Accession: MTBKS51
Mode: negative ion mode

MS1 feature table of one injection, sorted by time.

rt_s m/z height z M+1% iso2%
247 206.979 1.0e1 - - -
247 173.868 7.8e0 - - -
247 381.078 5.1e0 - - -
248 385.111 1.8e1 - - -
248 118.944 3.0e0 - - -
248 447.062 1.8e1 - - -
248 305.110 7.1e0 - - -
249 675.128 2.1e1 - - -
249 223.061 1.3e1 - - -
250 1359.352 2.8e1 - - -
250 1344.338 2.4e1 - - -
250 572.584 1.5e1 - - -
250 658.159 9.5e0 - - -
251 462.131 2.9e1 - - -
251 753.214 6.1e0 - - -
251 989.290 1.0e1 - - -
251 134.988 9.1e0 - - -
252 659.126 1.8e1 - - -
252 162.889 7.1e0 - - -
252 491.201 1.5e1 - - -
252 515.217 1.4e1 - - -
252 163.038 1.2e1 - - -
252 1075.384 1.0e1 - - -
252 492.111 9.5e0 - - -
252 730.242 6.1e0 - - -
253 507.165 2.4e1 - - -
253 747.260 1.4e1 - - -
253 739.183 1.3e1 - - -
254 401.187 2.3e1 - - -
254 102.948 2.0e1 - - -
254 146.939 1.5e1 - - -
254 178.976 8.1e0 - - -
254 115.918 7.1e0 - - -
254 162.985 1.3e1 - - -
255 116.928 3.2e1 - - -
255 662.206 2.8e1 - - -
255 389.129 3.2e1 - - -
255 121.031 5.1e0 - - -
256 825.262 2.5e1 - - -
256 385.111 9.8e0 - - -
256 647.073 3.2e1 - - -
256 695.090 1.5e1 - - -
257 421.045 3.8e1 - - -
257 825.238 3.5e1 - - -
257 161.043 3.3e1 - - -
257 391.090 1.6e1 - - -
257 695.076 1.4e1 - - -
257 611.157 8.1e0 - - -
257 143.041 5.1e0 - - -
257 683.105 3.0e0 - - -
257 113.024 2.0e1 - - -
257 337.047 1.0e1 - - -
257 418.046 1.0e1 - - -
257 508.019 7.1e0 - - -
258 785.217 3.4e1 - - -
258 693.095 3.2e1 - - -
258 657.681 1.2e1 - - -
258 358.031 1.2e1 - - -
258 784.154 1.0e1 - - -
258 223.061 4.1e0 - - -
259 518.151 1.3e1 - - -
259 146.942 1.2e1 - - -
259 115.923 9.1e0 - - -
260 615.207 1.1e1 - - -
260 267.085 3.0e1 - - -
260 193.049 1.0e1 - - -
260 112.987 1.0e1 - - -
261 229.023 7.1e0 - - -
262 777.250 2.6e1 - - -
262 944.357 1.9e1 - - -
262 893.273 8.1e0 - - -
262 852.153 2.6e1 - - -
262 183.015 1.3e1 - - -
262 741.226 1.2e1 - - -
262 117.928 8.5e0 - - -
262 757.238 8.1e0 - - -
262 128.933 4.6e0 - - -
263 431.114 2.1e1 - - -
263 431.195 2.8e1 - - -
263 162.987 9.1e0 - - -
264 611.211 2.2e1 - - -
265 178.977 1.5e1 - - -
265 361.161 1.4e1 - - -
265 162.980 1.3e1 - - -
265 190.922 1.0e1 - - -
266 419.132 2.9e1 - - -
266 581.185 2.1e1 - - -
266 329.143 3.8e1 - - -
267 134.871 5.7e0 - - -
268 103.920 1.4e1 - - -
268 183.010 1.3e1 - - -
268 115.917 1.2e1 - - -
268 617.257 3.4e1 1 32 -
268 829.317 2.8e1 - - -
268 162.983 1.1e1 - - -
268 631.232 1.1e1 - - -
268 118.993 7.1e0 - - -
270 226.876 2.0e1 - - -
270 956.133 1.9e1 - - -
271 358.036 3.3e1 - - -
